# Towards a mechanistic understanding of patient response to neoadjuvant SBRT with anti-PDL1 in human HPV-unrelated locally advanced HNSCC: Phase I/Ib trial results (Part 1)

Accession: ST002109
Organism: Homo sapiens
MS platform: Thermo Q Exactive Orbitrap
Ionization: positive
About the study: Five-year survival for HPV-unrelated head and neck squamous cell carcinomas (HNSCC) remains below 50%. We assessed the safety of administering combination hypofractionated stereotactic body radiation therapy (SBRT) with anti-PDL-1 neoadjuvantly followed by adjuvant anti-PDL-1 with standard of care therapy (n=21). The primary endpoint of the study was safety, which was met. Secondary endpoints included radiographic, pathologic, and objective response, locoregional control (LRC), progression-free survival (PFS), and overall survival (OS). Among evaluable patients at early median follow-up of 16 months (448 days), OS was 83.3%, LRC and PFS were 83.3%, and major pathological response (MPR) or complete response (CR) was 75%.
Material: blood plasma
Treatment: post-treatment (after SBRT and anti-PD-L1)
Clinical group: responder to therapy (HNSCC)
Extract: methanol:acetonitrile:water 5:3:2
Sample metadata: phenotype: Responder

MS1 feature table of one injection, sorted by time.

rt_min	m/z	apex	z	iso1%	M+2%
3.60	71.025	2.7e4	-	-	-
3.60	145.986	2.4e4	-	-	-
3.60	159.113	2.2e4	-	-	-
3.60	256.263	2.0e4	-	-	-
3.61	175.098	3.5e5	-	-	-
3.61	165.077	3.3e5	-	-	-
3.61	218.104	3.3e5	-	-	-
3.61	97.064	3.1e5	-	-	-
3.61	164.101	2.7e5	-	-	-
3.61	150.066	2.6e5	1	8	-
3.61	167.093	2.6e5	1	12	-
3.61	200.093	2.4e5	-	-	-
3.61	82.053	2.4e5	-	-	-
3.61	127.087	2.2e5	-	-	-
3.61	177.113	2.0e5	-	-	-
3.61	174.090	1.9e5	-	-	-
3.61	123.079	1.8e5	-	-	-
3.61	188.093	1.6e5	-	-	-
3.61	150.090	1.4e5	-	-	-
3.61	205.108	1.4e5	-	-	-
3.61	204.088	1.2e5	-	-	-
3.61	149.095	1.2e5	-	-	-
3.61	79.030	1.1e5	-	-	-
3.61	519.139	1.1e5	-	-	-
3.61	113.035	9.8e4	-	-	-
3.61	211.082	9.6e4	-	-	-
3.61	162.090	9.6e4	-	-	-
3.61	193.072	9.4e4	-	-	-
3.61	180.077	9.2e4	-	-	-
3.61	145.061	7.6e4	-	-	-
3.61	157.061	7.4e4	-	-	-
3.61	207.124	7.1e4	-	-	-
3.61	168.040	6.7e4	-	-	-
3.61	111.075	6.5e4	-	-	-
3.61	130.061	6.4e4	-	-	-
3.61	232.119	6.0e4	-	-	-
3.61	207.088	5.5e4	-	-	-
3.61	128.046	5.5e4	-	-	-
3.61	225.098	4.9e4	-	-	-
3.61	279.159	4.5e4	-	-	-
3.61	125.059	4.3e4	-	-	-
3.61	178.081	3.9e4	-	-	-
3.61	149.071	3.8e4	-	-	-
3.61	239.104	3.6e4	-	-	-
3.61	203.112	2.6e4	-	-	-
3.61	595.156	2.4e4	-	-	-
3.61	89.508	2.1e4	-	-	-
3.61	97.040	2.0e5	-	-	-
3.61	222.099	3.6e4	-	-	-
3.61	129.055	3.1e4	-	-	-
3.61	208.083	2.8e4	-	-	-
3.61	243.135	2.5e4	-	-	-
3.61	99.043	1.9e4	-	-	-
3.62	216.124	4.7e4	-	-	-
3.62	119.082	4.3e4	-	-	-
3.62	212.093	3.9e4	-	-	-
3.62	107.048	3.6e4	-	-	-
3.62	157.097	2.5e4	-	-	-
3.62	151.087	2.2e4	-	-	-
3.63	189.113	7.5e4	-	-	-
3.63	101.061	5.4e4	-	-	-
3.63	147.079	4.4e4	-	-	-
3.63	203.093	3.7e4	-	-	-
3.63	133.076	3.7e4	-	-	-
3.63	198.077	3.3e4	-	-	-
3.63	213.088	3.1e4	-	-	-
3.63	201.113	2.1e4	-	-	-
3.63	130.098	1.9e4	-	-	-
3.64	593.157	6.0e4	-	-	-
3.64	70.030	3.6e4	-	-	-
3.64	108.081	3.4e4	-	-	-
3.64	111.021	2.6e4	-	-	-
3.64	88.096	2.5e4	-	-	-
3.64	164.057	2.3e4	-	-	-
3.64	217.096	2.1e4	-	-	-
3.64	119.047	2.0e4	-	-	-
3.64	782.568	2.1e5	1	56	-
3.64	70.041	4.1e4	-	-	-
3.65	104.108	3.8e5	-	-	-
3.65	758.569	2.9e5	-	-	-
3.65	761.588	9.9e4	-	-	-
3.65	447.117	2.9e4	-	-	-
3.65	173.079	2.8e4	-	-	-
3.65	114.030	2.7e4	-	-	-
3.65	611.167	2.7e4	-	-	-
3.65	228.124	2.3e4	-	-	-
3.65	131.053	1.6e4	-	-	-
3.65	128.118	2.5e5	-	-	-
3.65	127.050	1.4e5	-	-	-
3.65	445.120	1.2e5	-	-	-
3.65	119.061	8.8e4	-	-	-
3.65	174.077	8.8e4	-	-	-
3.65	137.090	8.3e4	-	-	-
3.65	82.043	6.9e4	-	-	-
3.65	77.044	6.4e4	-	-	-
3.65	114.055	5.7e4	-	-	-
3.65	106.050	4.8e4	-	-	-
3.65	128.071	4.6e4	-	-	-
3.65	176.101	4.2e4	-	-	-
3.65	103.087	3.3e4	-	-	-
3.65	75.032	2.5e4	-	-	-
3.65	127.123	2.4e4	-	-	-
3.65	92.027	2.3e4	-	-	-
3.65	91.051	2.1e4	-	-	-
3.65	271.227	2.0e4	-	-	-
3.65	175.094	1.7e4	-	-	-
3.66	135.067	3.5e5	-	-	-
3.66	94.053	3.2e5	-	-	-
3.66	112.064	3.2e5	-	-	-
3.66	139.074	2.9e5	-	-	-
3.66	98.048	2.5e5	-	-	-
3.66	142.061	2.4e5	-	-	-
3.66	136.062	2.4e5	-	-	-
3.66	141.066	2.0e5	-	-	-
3.66	82.066	1.9e5	-	-	-
3.66	154.061	1.6e5	-	-	-
3.66	102.056	1.5e5	-	-	-
3.66	73.041	1.5e5	-	-	-
3.66	178.085	1.4e5	-	-	-
3.66	159.067	1.4e5	-	-	-
3.66	164.082	1.4e5	-	-	-
3.66	93.045	1.3e5	-	-	-
3.66	143.931	1.3e5	-	-	-
3.66	151.074	1.2e5	-	-	-
3.66	151.061	1.2e5	-	-	-
3.66	109.040	1.1e5	-	-	-
3.66	180.100	1.1e5	-	-	-
3.66	132.056	1.1e5	-	-	-
3.66	125.054	9.7e4	-	-	-
3.66	108.069	9.2e4	-	-	-
3.66	106.041	8.9e4	-	-	-
3.66	182.092	8.4e4	-	-	-
3.66	97.053	8.0e4	-	-	-
3.66	79.043	7.7e4	-	-	-
3.66	136.074	7.3e4	-	-	-
3.66	126.055	6.4e4	-	-	-
3.66	138.086	5.9e4	-	-	-
3.66	86.037	5.4e4	-	-	-
3.66	67.030	5.3e4	-	-	-
3.66	229.120	4.4e4	-	-	-
3.66	283.263	4.3e4	-	-	-
3.66	66.035	4.2e4	-	-	-
3.66	166.081	3.8e4	-	-	-
3.66	114.043	3.7e4	-	-	-
3.66	164.095	3.3e4	-	-	-
3.66	127.062	3.2e4	-	-	-
3.66	101.048	3.2e4	-	-	-
3.66	108.045	3.1e4	-	-	-
3.66	178.117	3.0e4	-	-	-
3.66	138.055	2.4e4	-	-	-
3.66	208.119	2.4e4	-	-	-
3.66	152.071	2.1e4	-	-	-
3.66	208.957	2.1e4	-	-	-
3.66	239.133	1.8e4	-	-	-
3.67	118.040	2.3e4	-	-	-
3.67	129.102	3.6e4	-	-	-
3.67	109.102	1.7e4	-	-	-
3.68	760.584	2.1e5	-	-	-
3.68	759.572	1.5e5	-	-	-
3.68	783.571	1.1e5	-	-	-
3.68	784.583	9.5e4	-	-	-
3.68	146.118	8.1e4	-	-	-
3.68	132.102	3.7e4	-	-	-
3.68	178.072	3.7e4	-	-	-
3.68	144.102	3.3e4	-	-	-
3.68	807.569	3.2e4	-	-	-
3.68	184.957	2.8e4	-	-	-
3.68	182.985	2.9e5	-	-	-
3.68	80.038	7.3e4	-	-	-
3.68	178.991	5.0e4	-	-	-
3.68	165.983	4.7e4	-	-	-
3.68	83.041	4.5e4	-	-	-
3.68	164.093	4.4e4	-	-	-
3.68	668.176	3.2e4	-	-	-
3.68	199.988	3.1e4	-	-	-
3.68	152.101	2.6e4	-	-	-
3.68	253.216	2.3e4	-	-	-
3.68	177.109	2.2e4	-	-	-
3.68	243.135	2.2e4	-	-	-
3.69	107.061	3.9e5	-	-	-
3.69	84.058	2.9e5	-	-	-
3.69	86.061	1.8e5	-	-	-
3.69	98.080	6.8e4	-	-	-
3.69	110.035	6.5e4	-	-	-
3.69	82.042	5.7e4	-	-	-
3.69	82.639	5.3e4	-	-	-
3.69	83.486	5.0e4	-	-	-
3.69	241.119	4.9e4	-	-	-
3.69	81.054	3.6e4	-	-	-
3.69	83.025	3.2e4	-	-	-
3.69	206.067	2.6e4	-	-	-
3.69	99.044	2.2e4	-	-	-
3.70	223.064	3.5e5	-	-	-
3.70	112.051	2.4e5	-	-	-
3.70	105.045	1.4e5	-	-	-
3.70	73.053	8.2e4	-	-	-
3.70	198.087	8.0e4	-	-	-
3.70	170.092	6.4e4	-	-	-
3.70	149.090	5.9e4	-	-	-
3.70	220.083	5.7e4	-	-	-
